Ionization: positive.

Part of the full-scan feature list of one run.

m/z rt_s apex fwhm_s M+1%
346.019 50 6.2e3 6 -
251.084 50 4.2e3 5 -
192.007 50 3.8e3 6 -
264.055 50 3.5e3 3 27
264.051 51 3.8e3 4 -
464.096 51 5.6e3 3 18
200.127 51 2.2e3 4 -
301.076 51 2.7e3 10 -
95.049 52 1.5e4 5 8
401.105 52 4.2e3 3 -
349.984 52 4.1e3 4 -
121.064 52 3.7e3 4 -
91.054 52 1.2e4 4 7
220.026 52 8.1e3 4 -
283.024 52 7.3e3 5 -
317.998 52 5.4e3 5 -
139.990 52 3.2e3 3 -
368.000 52 2.5e3 4 -
387.075 53 2.2e3 3 -
324.075 54 4.5e3 3 18
203.030 54 1.4e4 2 -
464.072 54 3.3e3 3 -
189.521 54 2.7e3 5 22
172.520 54 2.6e3 3 -
173.029 55 1.3e4 4 22
202.039 55 1.2e4 4 -
389.043 55 9.2e3 2 20
322.076 55 7.5e3 5 -
331.998 55 4.5e3 3 -
204.980 55 3.9e3 4 -
205.999 55 3.9e3 4 -
382.964 55 3.5e3 3 42
351.096 55 3.3e3 3 -
166.018 55 3.2e3 2 -
315.025 55 3.0e3 3 -
345.019 55 2.9e3 3 -
256.980 55 2.8e3 4 -
124.028 55 2.7e3 1 -
184.027 55 2.7e3 2 -
232.540 55 2.4e3 3 -
331.001 55 9.7e3 3 -
344.060 55 6.3e3 6 -
205.995 55 4.0e3 4 -
207.019 55 3.6e3 4 -
416.089 55 3.6e3 2 28
232.066 55 3.0e3 4 -
274.097 55 3.0e3 2 -
180.516 55 2.7e3 4 -
373.065 55 2.6e3 2 -
132.103 55 1.3e4 3 8
86.096 55 1.1e4 3 8
272.960 55 1.0e4 5 -
306.084 55 3.6e3 3 19
304.065 55 2.8e3 5 -
181.526 55 2.5e3 3 -
216.053 56 1.1e4 4 -
419.063 56 2.8e3 7 -
270.131 57 9.1e3 6 -
211.059 57 4.6e3 6 -
279.910 58 2.2e3 3 -
233.115 58 4.2e3 2 -
261.057 58 2.2e3 3 -
176.038 58 1.6e4 3 -
274.965 58 3.1e3 4 -
267.059 59 4.5e3 3 -
327.052 60 4.4e3 4 -
432.234 60 3.9e3 3 -
238.036 60 2.8e3 4 -
234.065 60 7.0e3 4 -
301.144 60 6.7e3 3 -
233.046 60 5.4e3 4 -
432.240 60 4.6e3 3 -
200.076 60 4.5e3 4 -
470.184 60 4.1e3 3 -
360.181 60 3.8e3 3 18
232.029 60 3.5e3 4 -
399.111 60 3.2e3 3 -
286.030 60 2.7e3 4 -
259.110 60 2.4e3 4 -
251.055 60 2.3e3 4 -
300.005 61 8.1e3 4 -
347.149 61 7.2e3 3 20
319.153 61 5.9e3 2 -
359.042 61 4.9e3 4 -
229.087 61 4.9e3 3 -
292.083 61 4.8e3 4 -
318.016 61 3.8e3 4 -
268.020 61 3.3e3 3 -
364.138 61 3.0e3 3 -
403.104 61 2.3e3 4 -
343.066 61 2.9e3 4 -
247.096 61 2.6e3 3 -
77.040 61 1.2e4 1 -
231.908 61 7.7e3 25 -
350.835 61 7.6e3 2 -
280.097 61 5.7e3 2 -
216.951 61 3.1e3 23 -
428.002 61 3.1e3 1 -
132.903 61 2.5e3 80 -
496.092 61 2.4e3 1 -
385.128 62 1.0e4 6 -
170.066 62 3.1e3 6 -
267.059 63 2.4e3 2 -
130.017 64 3.9e3 82 -
241.156 64 3.2e3 18 -
263.928 64 2.6e3 10 -
250.080 64 2.4e3 9 -
230.889 64 2.4e3 11 -
275.987 64 2.3e3 5 -
258.130 65 3.8e3 10 -
218.980 65 2.2e3 2 -
272.960 66 4.2e3 2 -
257.975 66 1.0e4 5 -
189.007 66 8.4e3 3 -
331.997 66 2.3e3 4 -
128.951 67 1.4e4 334 -
190.004 67 2.3e3 16 -
159.969 67 1.4e4 79 -
182.985 67 3.0e3 46 -
301.076 67 2.4e3 21 -
110.009 67 1.5e4 77 -
158.962 67 4.7e3 28 -
255.000 67 3.9e3 11 -
199.189 67 2.8e3 65 -
173.929 68 2.3e3 57 -
108.537 69 4.3e3 19 -
218.151 69 7.8e3 14 -
139.985 69 3.4e3 3 -
230.893 69 2.3e3 3 -
274.965 69 4.4e3 8 -
291.964 69 3.6e3 20 -
257.979 70 1.2e4 23 -
175.048 70 3.7e3 4 -
282.907 70 2.7e3 12 18
220.169 71 2.2e3 13 -
272.936 71 4.0e3 4 -
254.997 71 3.9e3 2 -
236.992 72 2.8e3 3 -
308.952 72 2.8e3 4 -
282.910 72 2.6e3 3 -
316.052 72 3.8e3 76 -
185.560 72 3.3e3 40 -
275.984 72 2.7e3 3 -
279.907 73 2.7e3 14 -
112.007 74 2.5e3 47 -
195.962 74 5.0e3 46 -
216.089 74 2.5e3 2 -
274.110 74 4.0e3 5 16
271.920 74 2.6e3 2 -
289.927 74 6.0e3 31 -
352.056 74 4.0e3 5 -
153.065 74 3.2e3 5 -
330.026 74 2.4e3 4 -
119.035 75 6.2e3 5 -
239.966 75 3.8e3 4 -
236.986 75 2.7e3 3 -
282.907 76 2.8e3 11 -
348.070 76 1.4e4 5 11
230.889 77 2.6e3 17 -
241.995 77 2.4e3 6 -
130.967 78 9.2e3 84 -
200.996 79 2.7e3 64 -
218.974 79 2.3e3 2 -
147.989 80 3.3e3 59 -
220.166 80 2.3e3 6 -
241.999 80 2.8e3 3 -
184.003 81 3.4e3 31 -
274.965 81 4.6e3 20 -
279.910 81 2.7e3 3 -
173.001 81 3.5e3 15 -
291.964 81 3.5e3 8 -
216.089 81 2.6e3 4 -
357.080 82 3.3e3 34 17
139.987 82 3.9e3 30 -
308.957 82 3.5e3 21 -
111.010 82 2.5e3 77 -
272.933 82 4.3e3 17 -
255.000 82 4.1e3 10 -
111.009 82 2.4e3 3 -
307.910 82 2.3e3 10 -
236.992 83 3.1e3 5 -
325.919 83 2.8e3 32 -
239.969 83 4.3e3 2 -
275.984 85 2.3e3 4 -
258.133 85 3.6e3 5 -
421.022 86 2.8e3 4 -
172.998 86 2.6e3 3 -
405.002 86 2.3e3 5 -
517.999 87 2.3e3 8 22
322.054 87 4.0e3 9 -
501.009 87 3.4e3 8 -
174.996 87 2.8e3 9 -
485.028 87 2.8e3 8 39
237.989 88 8.3e3 8 -
135.030 88 4.8e3 6 -
673.083 88 4.7e3 4 26
368.052 88 4.0e3 7 -
183.540 88 3.6e3 8 -
355.072 88 3.0e3 7 -
269.086 88 1.2e4 7 -
